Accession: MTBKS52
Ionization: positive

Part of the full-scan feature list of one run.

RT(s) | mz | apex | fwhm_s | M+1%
659 | 149.130 | 2.2e1 | 3 | -
659 | 235.172 | 1.6e1 | 4 | -
660 | 317.206 | 1.6e1 | 6 | -
660 | 102.094 | 1.5e1 | 7 | -
660 | 649.199 | 1.5e1 | 4 | -
660 | 335.251 | 1.9e1 | 5 | -
661 | 111.982 | 2.2e1 | 8 | -
662 | 201.008 | 2.1e1 | 8 | -
662 | 145.956 | 2.0e1 | 4 | -
662 | 100.011 | 2.0e1 | 13 | -
662 | 186.959 | 5.6e1 | 7 | -
662 | 182.977 | 5.4e1 | 19 | -
662 | 115.964 | 3.4e1 | 12 | -
662 | 494.320 | 2.6e1 | 5 | -
664 | 279.069 | 2.2e1 | 4 | -
664 | 186.963 | 4.4e1 | 7 | -
665 | 351.148 | 4.9e1 | 3 | -
665 | 355.289 | 3.1e1 | 4 | -
665 | 661.376 | 2.2e1 | 5 | -
665 | 701.367 | 2.2e1 | 3 | -
666 | 368.155 | 2.7e1 | 5 | -
666 | 128.952 | 4.6e1 | 10 | -
666 | 263.238 | 2.1e1 | 4 | -
666 | 337.281 | 2.1e1 | 3 | -
667 | 528.242 | 3.0e1 | 4 | -
667 | 302.976 | 3.2e1 | 7 | -
667 | 165.987 | 2.0e1 | 6 | -
668 | 467.123 | 5.7e1 | 4 | -
668 | 281.091 | 3.5e1 | 6 | -
668 | 559.662 | 2.8e1 | 5 | -
668 | 532.215 | 2.4e1 | 7 | -
668 | 461.191 | 2.3e1 | 4 | -
668 | 1063.418 | 5.0e1 | 3 | -
668 | 110.019 | 4.5e1 | 6 | -
668 | 494.326 | 4.1e1 | 7 | -
668 | 533.212 | 3.9e1 | 4 | -
668 | 1062.419 | 3.2e1 | 2 | -
669 | 1065.426 | 2.9e1 | 5 | -
669 | 604.170 | 2.1e1 | 3 | -
669 | 1066.398 | 1.8e1 | 4 | -
669 | 641.090 | 1.6e1 | 4 | -
669 | 563.174 | 3.7e1 | 6 | -
669 | 307.189 | 3.3e1 | 5 | -
669 | 267.158 | 1.7e1 | 4 | -
670 | 186.958 | 3.5e1 | 5 | -
670 | 112.517 | 2.8e1 | 19 | -
670 | 128.950 | 3.7e1 | 7 | -
671 | 983.539 | 1.9e1 | 4 | -
672 | 139.989 | 4.6e1 | 9 | -
672 | 184.984 | 3.3e1 | 12 | -
673 | 128.951 | 4.1e1 | 13 | -
673 | 392.179 | 2.0e1 | 3 | -
674 | 471.164 | 3.8e1 | 4 | -
674 | 955.572 | 3.0e1 | 4 | -
674 | 277.210 | 1.9e1 | 4 | -
675 | 139.991 | 4.1e1 | 3 | -
675 | 182.978 | 3.5e1 | 4 | -
675 | 143.962 | 2.9e1 | 18 | -
675 | 140.995 | 2.9e1 | 6 | -
676 | 548.295 | 7.7e1 | 4 | 72
676 | 334.158 | 4.3e1 | 4 | -
676 | 335.165 | 4.2e1 | 4 | -
676 | 575.258 | 1.5e1 | 4 | -
676 | 619.252 | 7.7e1 | 4 | -
676 | 412.213 | 7.6e1 | 5 | -
676 | 546.788 | 5.3e1 | 4 | -
676 | 502.322 | 3.6e1 | 4 | -
676 | 602.257 | 3.2e1 | 5 | -
676 | 287.124 | 3.2e1 | 7 | -
676 | 184.073 | 3.1e1 | 3 | -
676 | 806.957 | 2.4e1 | 4 | -
676 | 337.092 | 1.8e1 | 2 | -
677 | 288.630 | 7.2e1 | 4 | -
677 | 547.294 | 6.9e1 | 3 | -
677 | 615.254 | 1.6e1 | 3 | -
677 | 337.166 | 2.6e1 | 5 | -
677 | 111.979 | 1.7e1 | 12 | -
678 | 605.234 | 1.8e1 | 3 | -
678 | 596.309 | 7.2e1 | 5 | 44
678 | 154.994 | 3.5e1 | 7 | -
679 | 186.957 | 4.0e1 | 4 | -
679 | 156.985 | 1.5e1 | 2 | -
680 | 243.889 | 1.8e1 | 5 | -
681 | 546.361 | 4.1e1 | 4 | -
681 | 511.272 | 2.3e1 | 4 | -
681 | 543.781 | 3.0e1 | 3 | -
681 | 336.264 | 2.8e1 | 4 | -
681 | 111.982 | 2.3e1 | 4 | -
681 | 440.272 | 1.9e1 | 4 | -
682 | 569.239 | 6.1e1 | 5 | -
682 | 544.276 | 3.9e1 | 3 | -
682 | 542.268 | 3.3e1 | 2 | -
682 | 533.342 | 2.5e1 | 4 | -
682 | 610.249 | 1.8e1 | 6 | -
682 | 542.778 | 1.7e1 | 2 | -
682 | 355.283 | 4.3e1 | 5 | -
682 | 406.185 | 3.0e1 | 5 | -
683 | 263.235 | 4.3e1 | 4 | -
683 | 732.294 | 3.2e1 | 4 | -
683 | 538.316 | 3.1e1 | 5 | -
683 | 696.412 | 2.8e1 | 5 | -
683 | 701.361 | 2.0e1 | 4 | -
683 | 368.156 | 2.0e1 | 4 | -
683 | 733.312 | 2.0e1 | 4 | -
684 | 184.984 | 3.4e1 | 9 | -
685 | 139.988 | 5.0e1 | 11 | -
685 | 140.996 | 2.2e1 | 4 | -
688 | 443.183 | 2.4e1 | 3 | -
688 | 275.199 | 5.5e1 | 4 | -
688 | 281.086 | 3.4e1 | 5 | -
688 | 561.666 | 2.0e1 | 5 | -
689 | 527.238 | 8.3e1 | 3 | -
689 | 1065.421 | 6.5e1 | 5 | -
689 | 293.209 | 3.8e1 | 4 | -
689 | 1063.429 | 3.4e1 | 4 | -
689 | 546.184 | 1.9e1 | 4 | 89
689 | 547.180 | 1.7e1 | 3 | -
689 | 1065.436 | 7.9e1 | 3 | -
689 | 471.148 | 7.7e1 | 5 | -
689 | 560.182 | 7.3e1 | 7 | -
689 | 955.584 | 4.8e1 | 2 | -
689 | 1067.437 | 4.7e1 | 3 | 53
689 | 155.007 | 4.0e1 | 4 | -
689 | 562.173 | 3.8e1 | 5 | -
689 | 392.185 | 3.1e1 | 4 | -
689 | 600.178 | 2.9e1 | 5 | -
689 | 991.494 | 2.6e1 | 4 | 75
689 | 1062.405 | 2.6e1 | 3 | -
689 | 1035.455 | 2.5e1 | 4 | -
689 | 112.518 | 2.1e1 | 12 | -
689 | 140.992 | 2.1e1 | 6 | -
689 | 545.195 | 1.9e1 | 5 | 58
689 | 533.721 | 1.8e1 | 4 | -
690 | 471.243 | 5.0e1 | 4 | 33
690 | 577.218 | 2.7e1 | 2 | -
690 | 535.223 | 2.2e1 | 3 | -
690 | 567.195 | 1.6e1 | 4 | -
690 | 539.755 | 2.1e1 | 4 | -
691 | 1024.595 | 5.2e1 | 3 | -
691 | 529.248 | 5.1e1 | 4 | -
691 | 300.977 | 4.2e1 | 5 | -
691 | 525.775 | 1.6e1 | 3 | -
691 | 282.085 | 2.0e1 | 5 | -
692 | 1026.598 | 7.5e1 | 4 | -
692 | 288.629 | 6.3e1 | 4 | -
692 | 541.764 | 4.6e1 | 4 | -
692 | 540.756 | 4.5e1 | 5 | -
692 | 240.101 | 3.8e1 | 4 | -
692 | 278.623 | 3.5e1 | 4 | -
692 | 548.788 | 3.4e1 | 4 | -
692 | 287.629 | 8.2e1 | 4 | -
692 | 542.311 | 7.3e1 | 4 | -
692 | 1039.669 | 7.2e1 | 3 | 68
692 | 549.293 | 4.3e1 | 4 | -
692 | 143.957 | 2.7e1 | 2 | -
692 | 567.710 | 1.6e1 | 5 | -
693 | 548.299 | 8.2e1 | 3 | -
693 | 412.211 | 7.2e1 | 4 | -
693 | 619.254 | 6.2e1 | 3 | -
693 | 287.127 | 4.0e1 | 4 | -
693 | 576.248 | 2.6e1 | 3 | -
693 | 575.250 | 2.3e1 | 6 | -
693 | 104.106 | 2.2e1 | 5 | -
693 | 145.953 | 2.2e1 | 4 | -
694 | 158.963 | 7.5e1 | 10 | -
694 | 241.885 | 4.5e1 | 5 | -
694 | 130.968 | 2.8e1 | 9 | -
694 | 165.986 | 1.9e1 | 10 | -
696 | 637.200 | 4.5e1 | 3 | -
696 | 243.214 | 5.0e1 | 4 | 24
696 | 407.184 | 3.6e1 | 4 | -
696 | 617.247 | 3.2e1 | 4 | -
696 | 539.287 | 2.7e1 | 4 | -
696 | 501.281 | 2.5e1 | 4 | -
697 | 569.235 | 8.3e1 | 3 | 46
697 | 243.210 | 5.8e1 | 5 | -
697 | 542.782 | 5.1e1 | 5 | -
697 | 547.365 | 3.6e1 | 3 | -
697 | 143.961 | 3.5e1 | 4 | -
697 | 544.770 | 3.4e1 | 6 | -
697 | 501.270 | 2.3e1 | 7 | -
697 | 799.936 | 2.1e1 | 3 | -
697 | 140.997 | 2.0e1 | 7 | -
697 | 574.236 | 1.9e1 | 3 | -
697 | 286.120 | 3.9e1 | 4 | -
697 | 406.183 | 3.9e1 | 3 | -
697 | 610.238 | 3.3e1 | 6 | -
697 | 1052.604 | 2.1e1 | 3 | -
697 | 573.227 | 2.0e1 | 4 | -
697 | 229.147 | 1.9e1 | 2 | -
697 | 461.155 | 1.9e1 | 5 | -
697 | 329.266 | 1.8e1 | 5 | -
697 | 271.062 | 1.7e1 | 4 | -
698 | 201.003 | 2.1e1 | 11 | -
698 | 154.990 | 4.3e1 | 3 | -
699 | 241.881 | 3.8e1 | 5 | -
699 | 139.988 | 5.8e1 | 6 | -
699 | 115.966 | 3.4e1 | 30 | -
699 | 111.517 | 3.1e1 | 5 | -
699 | 243.880 | 1.6e1 | 7 | -
700 | 356.150 | 1.7e1 | 5 | -
701 | 619.279 | 3.1e1 | 4 | -
701 | 313.275 | 2.4e1 | 4 | -
702 | 112.516 | 2.7e1 | 5 | -
702 | 651.213 | 4.9e1 | 6 | -
702 | 580.297 | 4.5e1 | 7 | -
702 | 650.215 | 4.1e1 | 6 | -
702 | 353.159 | 3.1e1 | 4 | -
702 | 355.166 | 2.0e1 | 4 | -
702 | 354.267 | 1.7e1 | 3 | -
703 | 139.985 | 5.5e1 | 13 | -
703 | 140.955 | 1.8e1 | 6 | -
703 | 620.294 | 1.6e1 | 4 | -
703 | 350.151 | 4.4e1 | 3 | 37
703 | 653.213 | 3.4e1 | 5 | -
703 | 619.272 | 2.9e1 | 6 | -
703 | 261.223 | 2.6e1 | 3 | -
704 | 335.155 | 4.4e1 | 6 | -
704 | 520.332 | 4.2e1 | 4 | -
705 | 143.959 | 5.1e1 | 21 | -
705 | 128.952 | 3.6e1 | 47 | -
705 | 241.885 | 4.2e1 | 9 | -
706 | 111.520 | 4.2e1 | 52 | -
706 | 156.986 | 2.8e1 | 5 | -
707 | 504.258 | 1.6e1 | 5 | -
707 | 130.967 | 2.7e1 | 24 | -
707 | 478.293 | 2.5e1 | 6 | -
707 | 504.272 | 1.8e1 | 4 | -
708 | 154.996 | 3.5e1 | 3 | -
708 | 243.879 | 2.6e1 | 6 | -
708 | 545.380 | 2.0e1 | 4 | -
709 | 140.996 | 3.1e1 | 14 | -
709 | 494.319 | 3.1e1 | 4 | -
709 | 201.008 | 1.8e1 | 8 | -
710 | 158.961 | 7.0e1 | 47 | 15
710 | 184.986 | 5.1e1 | 20 | -
711 | 115.963 | 3.7e1 | 8 | -
711 | 241.882 | 4.1e1 | 7 | -
711 | 165.986 | 2.4e1 | 7 | -
713 | 111.982 | 1.6e1 | 12 | -
713 | 336.262 | 2.8e1 | 3 | -
713 | 145.958 | 2.0e1 | 4 | -
714 | 560.183 | 3.0e1 | 7 | -
714 | 704.516 | 2.7e1 | 4 | -
714 | 279.098 | 2.5e1 | 6 | -
714 | 243.887 | 2.3e1 | 4 | -
715 | 142.986 | 1.8e1 | 4 | -
715 | 520.341 | 1.6e1 | 4 | 31
715 | 471.254 | 7.4e1 | 6 | -
715 | 529.256 | 3.0e1 | 5 | -
715 | 271.056 | 2.1e1 | 5 | -
716 | 660.480 | 3.4e1 | 3 | -
716 | 563.192 | 2.3e1 | 3 | -
716 | 454.374 | 2.9e1 | 6 | -
717 | 616.456 | 6.5e1 | 6 | 36
717 | 415.223 | 3.2e1 | 6 | -
717 | 261.215 | 3.2e1 | 6 | -
717 | 115.963 | 3.0e1 | 5 | -
717 | 621.421 | 2.1e1 | 2 | -
718 | 434.233 | 1.8e1 | 4 | -
718 | 433.231 | 7.2e1 | 6 | 24
719 | 140.995 | 3.1e1 | 17 | -
719 | 555.410 | 2.5e1 | 4 | -
720 | 529.417 | 6.5e1 | 6 | -
720 | 243.882 | 2.3e1 | 17 | -
720 | 489.145 | 2.1e1 | 2 | -
720 | 534.364 | 2.0e1 | 5 | -
721 | 467.355 | 8.2e1 | 5 | -
721 | 512.411 | 3.8e1 | 4 | -
721 | 201.004 | 1.9e1 | 5 | -
722 | 512.400 | 3.8e1 | 3 | -
722 | 490.346 | 3.6e1 | 4 | -
722 | 498.399 | 7.8e1 | 6 | -
722 | 331.284 | 3.4e1 | 5 | 30
722 | 322.294 | 3.1e1 | 3 | -
722 | 708.295 | 1.9e1 | 4 | -
722 | 163.993 | 1.7e1 | 5 | -
723 | 499.396 | 2.2e1 | 7 | -
723 | 151.096 | 2.0e1 | 5 | -
723 | 672.405 | 1.8e1 | 4 | -
723 | 241.883 | 4.6e1 | 16 | -
723 | 277.216 | 4.6e1 | 5 | -
724 | 165.981 | 2.3e1 | 5 | -
724 | 353.304 | 2.0e1 | 4 | -
724 | 381.330 | 5.7e1 | 5 | -
724 | 113.013 | 2.3e1 | 12 | -
724 | 481.372 | 1.5e1 | 4 | -
725 | 352.307 | 6.2e1 | 5 | -
725 | 184.983 | 4.6e1 | 3 | -
725 | 459.327 | 3.9e1 | 3 | -
725 | 143.962 | 3.9e1 | 7 | -
725 | 140.992 | 2.6e1 | 4 | -
725 | 113.964 | 8.3e1 | 49 | -
726 | 112.517 | 2.7e1 | 27 | -
726 | 100.013 | 1.6e1 | 6 | -
726 | 137.962 | 1.5e1 | 5 | -
727 | 115.962 | 3.7e1 | 5 | -
728 | 415.299 | 6.8e1 | 12 | -
728 | 165.985 | 2.8e1 | 6 | -
728 | 436.282 | 5.2e1 | 4 | -
728 | 143.958 | 4.4e1 | 4 | -
728 | 620.438 | 1.7e1 | 5 | -
729 | 349.295 | 6.3e1 | 8 | -
730 | 393.319 | 4.1e1 | 13 | -
730 | 161.099 | 1.7e1 | 5 | -
730 | 349.291 | 6.1e1 | 10 | -
730 | 335.259 | 6.0e1 | 7 | -
730 | 597.306 | 5.4e1 | 3 | -
730 | 394.349 | 3.6e1 | 5 | -
731 | 580.287 | 6.2e1 | 5 | -
731 | 100.009 | 1.8e1 | 6 | -
731 | 371.281 | 5.1e1 | 6 | -
731 | 595.255 | 3.7e1 | 3 | -
731 | 598.286 | 2.9e1 | 6 | -
731 | 276.630 | 2.3e1 | 4 | -
731 | 295.643 | 1.5e1 | 3 | -
732 | 598.300 | 3.6e1 | 6 | -
732 | 518.317 | 2.9e1 | 3 | -
732 | 275.633 | 2.5e1 | 4 | -
732 | 145.956 | 2.4e1 | 7 | -
732 | 276.626 | 2.4e1 | 3 | -
732 | 581.314 | 2.2e1 | 5 | -
732 | 371.275 | 5.0e1 | 17 | -
732 | 297.140 | 4.2e1 | 5 | -
732 | 296.138 | 3.3e1 | 5 | -
732 | 651.229 | 2.3e1 | 3 | -
733 | 480.300 | 6.1e1 | 4 | -
733 | 537.328 | 2.1e1 | 4 | -
734 | 241.887 | 5.7e1 | 5 | -
734 | 128.950 | 3.5e1 | 11 | -
734 | 488.364 | 3.5e1 | 5 | -
735 | 137.965 | 1.6e1 | 3 | -
735 | 117.964 | 1.5e1 | 4 | -
735 | 493.315 | 3.0e1 | 4 | -
735 | 449.284 | 2.5e1 | 4 | -
735 | 458.347 | 2.3e1 | 4 | -
736 | 182.970 | 5.6e1 | 5 | -
736 | 277.214 | 3.6e1 | 4 | -
736 | 412.207 | 1.8e1 | 5 | -
737 | 115.965 | 4.3e1 | 23 | -
737 | 336.300 | 2.2e1 | 4 | -
738 | 415.219 | 2.3e1 | 8 | -
738 | 454.376 | 2.2e1 | 8 | -
738 | 156.990 | 2.0e1 | 6 | -
738 | 433.233 | 2.9e1 | 8 | -
738 | 125.966 | 1.8e1 | 7 | -
738 | 142.995 | 1.7e1 | 4 | -
740 | 154.972 | 2.5e1 | 5 | -
740 | 165.987 | 2.5e1 | 8 | -
741 | 186.967 | 4.5e1 | 4 | -
741 | 241.883 | 5.2e1 | 13 | -
741 | 113.015 | 3.3e1 | 32 | -
741 | 137.968 | 1.5e1 | 6 | -
742 | 139.986 | 7.6e1 | 11 | -
743 | 140.994 | 3.0e1 | 3 | -
744 | 600.463 | 2.2e1 | 5 | -
745 | 321.183 | 1.9e1 | 3 | -
745 | 182.971 | 5.9e1 | 9 | -
746 | 140.997 | 3.5e1 | 3 | -
747 | 243.886 | 3.0e1 | 5 | -
748 | 140.993 | 3.3e1 | 3 | -
748 | 433.240 | 2.3e1 | 4 | -
749 | 165.984 | 2.7e1 | 4 | -
749 | 111.978 | 1.7e1 | 5 | -
749 | 145.954 | 2.2e1 | 3 | -
750 | 137.965 | 1.7e1 | 5 | -
750 | 100.011 | 2.1e1 | 20 | -
750 | 125.966 | 1.6e1 | 7 | -
751 | 186.966 | 5.0e1 | 4 | -
751 | 149.027 | 1.5e1 | 5 | -
752 | 184.983 | 5.7e1 | 27 | -
752 | 600.466 | 1.5e1 | 9 | -
752 | 143.960 | 5.4e1 | 33 | -
752 | 223.989 | 2.7e1 | 23 | -
752 | 240.101 | 1.7e1 | 4 | -
752 | 561.386 | 1.6e1 | 5 | -
753 | 556.440 | 2.8e1 | 4 | -
753 | 128.949 | 2.3e1 | 5 | -
753 | 289.635 | 1.7e1 | 5 | -
754 | 117.960 | 1.9e1 | 9 | -
754 | 149.023 | 3.2e1 | 4 | -
755 | 158.964 | 4.8e1 | 14 | -
756 | 512.414 | 6.0e1 | 10 | -
757 | 184.987 | 5.3e1 | 6 | -
758 | 137.964 | 1.8e1 | 3 | -
758 | 156.989 | 1.7e1 | 5 | -
758 | 284.905 | 1.6e1 | 5 | -
759 | 115.965 | 3.9e1 | 24 | -
759 | 142.985 | 2.4e1 | 4 | -
759 | 241.885 | 5.0e1 | 18 | -
760 | 468.387 | 5.0e1 | 16 | -
760 | 145.951 | 2.6e1 | 6 | -
761 | 473.345 | 5.8e1 | 15 | -
761 | 335.261 | 2.6e1 | 3 | -
762 | 451.362 | 2.3e1 | 11 | -
762 | 635.207 | 1.5e1 | 5 | -
763 | 117.962 | 2.0e1 | 5 | -
764 | 186.970 | 4.6e1 | 6 | -
764 | 245.883 | 1.6e1 | 3 | -
764 | 112.517 | 3.5e1 | 24 | -
